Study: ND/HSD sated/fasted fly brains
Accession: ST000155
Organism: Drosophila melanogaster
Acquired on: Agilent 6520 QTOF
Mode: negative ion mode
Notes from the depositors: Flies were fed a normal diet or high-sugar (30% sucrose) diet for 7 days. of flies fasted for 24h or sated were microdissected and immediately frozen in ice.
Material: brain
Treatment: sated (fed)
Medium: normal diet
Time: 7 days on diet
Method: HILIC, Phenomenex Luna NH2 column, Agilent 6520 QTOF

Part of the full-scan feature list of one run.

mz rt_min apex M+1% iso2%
177.039 29.65 8.2e2 - -
235.182 29.68 1.1e3 - -
330.912 29.68 9.1e2 - -
260.920 29.68 7.4e2 - -
194.938 29.70 1.7e3 - -
312.985 29.70 6.9e2 - -
417.075 29.72 7.8e2 - -
194.902 29.72 7.4e2 - -
638.780 29.73 1.1e3 - -
270.881 29.78 1.9e3 - -
285.047 29.80 1.1e3 - -
177.044 29.80 8.0e2 - -
710.972 29.80 7.8e2 - -
413.873 29.82 1.1e3 - -
724.480 29.82 7.9e2 - -
260.916 29.83 7.6e2 - -
293.890 29.85 1.2e3 - -
413.823 29.85 9.7e2 - -
259.922 29.85 9.3e2 - -
553.818 29.85 7.8e2 - -
120.039 29.85 6.9e2 - -
98.952 29.85 6.7e2 - -
143.108 29.87 1.2e3 - -
356.994 29.88 1.1e3 - -
192.903 29.90 1.4e3 - -
287.912 29.90 7.4e2 - -
1030.014 29.92 9.0e2 - -
330.916 29.92 8.9e2 - -
354.856 29.93 7.1e2 - -
520.848 29.95 1.1e3 - -
435.083 29.98 1.5e3 41 -
499.844 29.98 8.0e2 - -
120.038 29.98 7.4e2 - -
233.047 30.00 7.6e2 - -
196.903 30.00 6.8e2 - -
657.792 30.02 6.9e2 - -
235.182 30.03 9.5e2 - -
399.862 30.03 8.0e2 - -
413.871 30.05 9.1e2 - -
314.901 30.05 8.5e2 - -
519.850 30.10 1.2e3 - -
186.973 30.10 9.9e2 - -
260.921 30.12 7.5e2 - -
285.049 30.13 9.8e2 - -
354.851 30.13 7.0e2 - -
214.915 30.15 1.3e3 - -
253.022 30.15 8.8e2 - -
129.092 30.15 7.5e2 - -
196.906 30.15 7.1e2 - -
313.908 30.15 7.0e2 - -
174.060 30.15 6.6e2 - -
417.075 30.18 9.7e2 - -
358.876 30.18 8.8e2 - -
270.880 30.20 1.8e3 - -
358.880 30.20 1.0e3 - -
138.938 30.20 9.0e2 - -
233.044 30.22 9.4e2 - -
177.040 30.23 8.4e2 - -
257.925 30.25 1.5e3 - -
380.903 30.25 1.2e3 - -
137.938 30.25 7.6e2 - -
208.070 30.27 1.5e3 - -
318.885 30.28 1.4e3 - -
723.480 30.28 1.0e3 - -
639.779 30.28 6.7e2 - -
455.834 30.30 1.2e3 - -
265.147 30.30 8.2e2 - -
150.937 30.30 7.4e2 - -
193.055 30.32 1.0e3 - -
235.179 30.32 7.7e2 - -
247.049 30.32 7.2e2 - -
270.883 30.33 1.5e3 - -
234.920 30.33 1.4e3 - -
285.098 30.33 1.2e3 - -
442.870 30.35 7.1e2 - -
214.913 30.37 8.9e2 - -
330.911 30.37 7.0e2 - -
311.902 30.38 8.8e2 - -
638.784 30.40 1.0e3 51 -
260.919 30.40 7.2e2 - -
434.971 30.40 6.7e2 - -
312.905 30.43 1.8e3 - -
997.014 30.43 9.8e2 - -
580.819 30.43 7.1e2 - -
199.170 30.45 8.8e2 - -
499.842 30.47 7.1e2 - -
285.101 30.48 1.3e3 - -
958.971 30.48 7.5e2 - -
194.936 30.50 1.1e3 - -
285.045 30.50 1.1e3 - -
519.848 30.52 1.2e3 - -
235.183 30.52 1.1e3 - -
259.921 30.52 1.0e3 - -
283.262 30.53 1.2e3 - -
209.068 30.53 8.8e2 - -
490.800 30.57 7.6e2 - -
430.831 30.62 1.0e3 35 -
580.812 30.62 9.6e2 - -
356.990 30.62 9.3e2 - -
177.042 30.62 7.7e2 - -
208.070 30.63 1.6e3 - -
257.927 30.63 9.5e2 - -
723.982 30.63 9.0e2 - -
257.924 30.65 1.4e3 - -
417.073 30.65 6.9e2 - -
415.877 30.67 8.2e2 - -
186.974 30.68 8.2e2 - -
330.915 30.68 8.1e2 - -
399.862 30.68 7.9e2 - -
177.040 30.68 7.4e2 - -
94.982 30.68 6.8e2 - -
413.875 30.70 9.1e2 - -
434.970 30.70 6.8e2 - -
537.802 30.72 6.9e2 - -
354.857 30.73 6.9e2 - -
577.821 30.75 9.9e2 - -
416.872 30.75 8.6e2 - -
274.880 30.77 1.5e3 - -
253.019 30.77 9.1e2 - -
499.843 30.77 7.2e2 - -
364.888 30.77 6.9e2 - -
380.903 30.78 8.7e2 - -
212.911 30.78 7.8e2 - -
233.047 30.80 1.1e3 - -
520.843 30.80 7.8e2 - -
196.904 30.80 7.5e2 - -
129.094 30.82 6.9e2 - -
501.838 30.82 6.7e2 41 -
208.068 30.83 1.5e3 - -
356.994 30.83 1.0e3 - -
294.889 30.83 1.0e3 - -
150.939 30.83 9.5e2 - -
214.912 30.85 1.0e3 - -
656.794 30.85 9.7e2 - -
958.968 30.85 6.8e2 - -
314.902 30.87 9.3e2 - -
311.904 30.87 7.2e2 - -
247.046 30.88 7.9e2 - -
260.917 30.88 6.8e2 - -
285.101 30.92 1.3e3 - -
1015.985 30.92 1.0e3 - -
413.824 30.93 9.7e2 - -
380.907 30.93 8.4e2 - -
176.929 30.93 7.1e2 - -
257.928 30.95 9.5e2 - -
520.846 30.95 7.5e2 - -
285.098 30.97 1.3e3 - -
293.889 30.97 1.2e3 - -
177.041 30.98 8.8e2 - -
358.875 30.98 7.0e2 - -
657.790 31.02 7.3e2 - -
235.181 31.03 1.1e3 - -
352.860 31.05 1.5e3 - -
134.974 31.07 6.7e2 - -
413.874 31.08 8.8e2 - -
552.818 31.10 1.1e3 - -
536.806 31.12 1.3e3 - -
358.881 31.12 8.1e2 - -
691.978 31.13 9.0e2 - -
234.921 31.15 1.9e3 - -
311.908 31.15 7.3e2 - -
198.957 31.17 8.3e2 - -
285.047 31.18 1.1e3 - -
265.149 31.20 6.8e2 - -
435.085 31.23 1.3e3 - -
339.899 31.25 7.4e2 - -
417.076 31.28 7.7e2 - -
209.066 31.28 7.4e2 - -
413.823 31.30 7.5e2 - -
233.047 31.32 1.1e3 - -
354.854 31.35 7.2e2 - -
137.937 31.35 7.1e2 - -
171.138 31.38 1.4e3 - -
194.941 31.38 1.1e3 - -
318.886 31.38 1.0e3 - -
413.875 31.38 8.3e2 - -
311.908 31.38 7.9e2 - -
265.150 31.38 6.7e2 - -
430.831 31.40 7.9e2 - -
233.041 31.40 7.3e2 - -
196.904 31.40 7.0e2 - -
150.936 31.43 1.1e3 - -
285.097 31.47 1.2e3 - -
293.893 31.47 1.0e3 - -
638.779 31.47 7.4e2 - -
380.906 31.48 9.0e2 - -
285.101 31.52 1.2e3 - -
214.912 31.53 7.6e2 - -
358.876 31.55 8.5e2 - -
212.917 31.55 6.8e2 - -
294.887 31.57 1.0e3 - -
247.048 31.63 7.8e2 - -
356.992 31.65 1.1e3 - -
723.982 31.65 7.9e2 - -
285.098 31.67 1.2e3 - -
288.909 31.68 1.6e3 - -
293.891 31.68 8.9e2 - -
412.822 31.70 1.4e3 - -
233.046 31.70 7.9e2 - -
138.938 31.70 6.8e2 - -
